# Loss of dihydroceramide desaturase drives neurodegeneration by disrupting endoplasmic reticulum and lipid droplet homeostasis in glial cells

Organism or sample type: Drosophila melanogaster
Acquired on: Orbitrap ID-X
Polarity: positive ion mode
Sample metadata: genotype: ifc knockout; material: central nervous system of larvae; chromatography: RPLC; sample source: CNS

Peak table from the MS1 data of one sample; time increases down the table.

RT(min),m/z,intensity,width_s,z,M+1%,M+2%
10.32,615.455,2.0e5,7,2,68,-
10.33,496.376,4.3e4,7,-,-,-
10.33,1212.876,4.2e4,6,-,-,-
10.36,1042.703,2.2e5,5,1,62,22
10.37,530.369,7.0e4,5,2,64,-
10.38,1006.702,4.1e4,123,-,-,-
10.38,593.944,1.5e5,6,2,36,-
10.40,593.442,2.1e5,6,1,25,-
10.40,1168.850,5.0e4,6,1,60,27
10.49,571.429,2.1e5,6,2,57,-
10.49,1124.824,6.4e4,6,1,63,23
10.54,998.677,2.2e5,6,1,59,24
10.58,1080.797,7.6e4,7,-,-,-
10.60,549.416,1.8e5,6,2,62,-
10.60,1081.801,4.6e4,6,1,41,-
10.64,990.736,5.0e4,125,-,-,-
10.67,655.206,1.0e5,6,1,51,35
10.68,371.101,9.3e4,6,1,22,19
10.68,355.070,6.0e4,6,1,21,-
10.68,223.064,4.6e4,5,-,-,-
10.69,1036.771,8.7e4,7,1,62,22
10.70,527.403,1.4e5,7,2,60,-
10.73,954.651,1.7e5,6,1,63,20
10.77,255.945,1.2e5,236,-,-,-
10.80,992.745,1.1e5,7,1,53,-
10.80,505.390,1.1e5,7,2,60,-
10.84,814.773,7.4e4,163,-,-,-
10.91,723.588,2.1e5,8,-,-,-
10.91,362.298,9.5e4,9,2,44,-
10.92,948.719,1.4e5,6,1,54,15
10.92,483.377,7.2e4,6,2,57,-
10.93,616.827,1.7e5,208,-,-,-
10.93,724.591,9.3e4,9,-,-,-
10.94,253.239,4.6e4,14,1,21,-
10.96,910.625,1.4e5,7,1,57,17
11.00,225.207,8.5e4,20,-,-,-
11.02,904.693,1.6e5,6,1,55,15
11.02,852.721,4.6e4,176,-,-,-
11.07,830.738,5.9e4,154,-,-,-
11.13,434.846,1.4e5,229,-,-,-
11.15,860.667,1.5e5,7,1,50,20
11.15,632.792,1.1e5,189,-,-,-
11.20,866.599,9.9e4,7,1,57,20
11.27,816.641,1.4e5,7,1,48,16
11.35,780.481,2.0e5,7,1,49,13
11.41,772.614,1.3e5,7,1,47,15
11.43,822.573,7.2e4,7,1,49,15
11.48,616.478,1.1e5,6,1,41,9
11.48,658.525,6.5e4,6,1,38,-
11.48,672.541,4.6e4,5,1,42,-
11.49,588.447,7.0e4,6,-,-,-
11.51,568.427,8.1e4,6,1,55,-
11.54,728.588,1.1e5,7,-,-,-
11.56,729.592,4.4e4,7,1,27,-
11.60,676.756,5.0e4,204,-,-,-
11.65,512.467,4.5e4,7,-,-,-
11.66,978.666,1.3e5,5,1,68,23
11.66,836.755,4.9e4,153,-,-,-
11.67,950.635,2.2e5,5,1,56,23
11.68,778.546,3.9e4,9,-,-,-
11.70,568.192,1.3e5,6,1,42,27
11.71,684.562,9.6e4,6,1,37,-
11.71,568.427,4.9e4,8,-,-,-
11.75,440.863,2.4e5,239,-,-,-
11.81,650.476,3.9e4,8,-,-,-
11.82,723.588,1.5e5,9,1,45,-
11.82,362.298,4.7e4,8,2,43,-
11.83,584.452,9.8e4,7,1,38,-
11.84,456.828,7.9e4,233,-,-,-
11.86,640.536,7.3e4,7,1,42,-
11.88,638.809,1.1e5,209,-,-,-
11.91,654.774,7.2e4,205,-,-,-
11.91,736.447,5.5e4,5,1,36,-
11.91,434.855,4.9e4,231,-,-,-
11.91,876.560,4.4e4,5,1,59,-
11.92,679.364,7.3e4,5,1,48,-
11.92,277.927,5.3e4,235,-,-,-
11.92,665.348,1.6e5,5,-,-,-
11.92,643.293,8.1e4,6,1,43,-
11.92,571.472,6.7e4,6,1,43,-
11.93,831.502,7.5e4,6,1,75,-
11.93,853.484,5.9e4,6,-,-,-
12.02,596.510,6.4e4,7,1,46,-
12.03,660.791,6.7e4,205,-,-,-
12.14,676.491,1.3e5,16,1,40,-
12.19,552.483,4.6e4,6,1,35,-
12.21,576.411,2.1e5,2,-,-,-
12.21,532.384,1.9e5,2,-,-,-
12.21,488.358,1.2e5,2,-,-,-
12.21,444.332,6.8e4,2,-,-,-
12.26,650.476,3.9e4,8,1,43,-
12.28,513.843,1.5e5,2,-,-,-
12.28,379.014,1.4e5,3,-,-,-
12.33,538.145,5.8e4,5,1,44,26
12.33,874.544,4.2e4,7,1,50,-
12.34,521.118,4.1e4,7,3,98,-
12.34,798.513,9.0e4,7,1,43,14
12.45,513.843,4.4e4,2,-,-,-
12.45,379.014,3.9e4,1,-,-,-
12.48,532.385,7.7e4,2,-,-,-
